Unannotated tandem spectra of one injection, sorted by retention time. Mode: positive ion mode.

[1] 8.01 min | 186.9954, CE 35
LARGE (over 30%): 104.992. SMALL (up to 10%): 178.288 / 97.747.

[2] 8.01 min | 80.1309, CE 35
LARGE (over 30%): 62.088 / 44.046 / 60.074. SMALL (up to 10%): 42.042 / 61.092 / 75.944 / 59.049.

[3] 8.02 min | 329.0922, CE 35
LARGE (over 30%): 176.041 / 134.019. SMALL (up to 10%): 158.030 / 86.993 / 98.984.

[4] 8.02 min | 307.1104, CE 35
LARGE (over 30%): 176.041 / 134.019. MEDIUM (10 to 30%): 158.030. SMALL (up to 10%): 86.993 / 136.048 / 62.982 / 127.972.

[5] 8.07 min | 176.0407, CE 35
LARGE (over 30%): 62.982 / 134.018 / 118.086 / 106.914 / 132.100 / 76.022 / 80.084 / 64.961 / 112.890.

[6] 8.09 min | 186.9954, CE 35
LARGE (over 30%): 104.992. SMALL (up to 10%): 168.875 / 75.947.

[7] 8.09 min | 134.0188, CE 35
LARGE (over 30%): 79.383 / 114.390 / 84.490 / 67.487 / 111.244 / 70.472 / 57.055.

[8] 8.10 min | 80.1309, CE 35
LARGE (over 30%): 62.088. MEDIUM (10 to 30%): 44.046 / 60.074. SMALL (up to 10%): 48.074 / 64.937.

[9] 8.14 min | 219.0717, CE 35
LARGE (over 30%): 62.981 / 219.071. MEDIUM (10 to 30%): 178.812 / 114.957 / 107.915 / 139.133.

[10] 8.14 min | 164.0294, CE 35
LARGE (over 30%): 62.981. MEDIUM (10 to 30%): 120.003. SMALL (up to 10%): 164.029.

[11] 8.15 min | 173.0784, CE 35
LARGE (over 30%): 173.078 / 86.096 / 86.060 / 132.102 / 68.049. MEDIUM (10 to 30%): 57.070 / 71.035.

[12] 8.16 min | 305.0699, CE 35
LARGE (over 30%): 164.029 / 120.003. MEDIUM (10 to 30%): 62.981.

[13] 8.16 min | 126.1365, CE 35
LARGE (over 30%): 62.088 / 61.092. MEDIUM (10 to 30%): 108.044 / 42.042 / 54.962.

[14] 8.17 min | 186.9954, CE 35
LARGE (over 30%): 104.992. MEDIUM (10 to 30%): 53.983. SMALL (up to 10%): 59.060 / 87.123 / 52.902.

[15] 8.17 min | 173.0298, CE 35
LARGE (over 30%): 173.029. SMALL (up to 10%): 86.096 / 44.049 / 128.020 / 80.021 / 137.894 / 74.988 / 50.961.

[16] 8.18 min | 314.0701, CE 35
LARGE (over 30%): 173.030. SMALL (up to 10%): 164.029.

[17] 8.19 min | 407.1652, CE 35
LARGE (over 30%): 151.047.

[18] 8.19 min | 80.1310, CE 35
LARGE (over 30%): 62.088 / 44.046. MEDIUM (10 to 30%): 60.074 / 42.042. SMALL (up to 10%): 48.074 / 70.080 / 46.983 / 70.044.

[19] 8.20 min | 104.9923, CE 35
LARGE (over 30%): 60.081 / 58.065 / 64.016 / 45.033 / 44.049 / 95.049 / 64.018.

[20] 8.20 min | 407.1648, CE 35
LARGE (over 30%): 151.048 / 152.051. SMALL (up to 10%): 173.030 / 152.045.

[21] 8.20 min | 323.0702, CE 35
LARGE (over 30%): 173.030.

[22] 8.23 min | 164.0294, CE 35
LARGE (over 30%): 62.981. MEDIUM (10 to 30%): 120.003. SMALL (up to 10%): 164.029.

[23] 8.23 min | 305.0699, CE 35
LARGE (over 30%): 164.029. MEDIUM (10 to 30%): 120.003 / 62.981. SMALL (up to 10%): 57.070.

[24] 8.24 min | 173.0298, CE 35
LARGE (over 30%): 173.029 / 86.096. MEDIUM (10 to 30%): 90.009 / 47.072 / 122.011 / 61.008 / 48.025.

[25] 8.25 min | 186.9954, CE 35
LARGE (over 30%): 104.992 / 70.065. SMALL (up to 10%): 124.049 / 114.109 / 66.002.

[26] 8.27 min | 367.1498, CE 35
LARGE (over 30%): 156.080 / 176.143 / 247.108 / 190.086 / 144.080 / 128.953 / 188.070 / 230.081 / 184.076 / 164.029 / 202.086 / 56.909 / 300.232 / 58.957.

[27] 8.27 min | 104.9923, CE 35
LARGE (over 30%): 60.080 / 58.065 / 45.033 / 95.049 / 64.016 / 44.049 / 43.018.

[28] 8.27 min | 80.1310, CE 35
LARGE (over 30%): 62.088. MEDIUM (10 to 30%): 44.046 / 60.074. SMALL (up to 10%): 42.042 / 48.074 / 47.970 / 68.062 / 47.975.

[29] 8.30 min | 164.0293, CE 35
LARGE (over 30%): 62.981. MEDIUM (10 to 30%): 120.003. SMALL (up to 10%): 164.029 / 45.033.

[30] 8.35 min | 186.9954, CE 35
LARGE (over 30%): 104.992. MEDIUM (10 to 30%): 106.954 / 84.879. SMALL (up to 10%): 62.048 / 80.081.

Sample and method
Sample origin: Homo sapiens
Acquired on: Thermo Orbitrap Fusion Lumos Tribrid
Treatment: CD19 CAR T cell therapy
Clinical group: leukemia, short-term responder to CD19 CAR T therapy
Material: bone marrow serum
Time: day 28 after CAR T infusion
Method: HILIC positive
Run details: sample source: Bone marrow serum
Dataset: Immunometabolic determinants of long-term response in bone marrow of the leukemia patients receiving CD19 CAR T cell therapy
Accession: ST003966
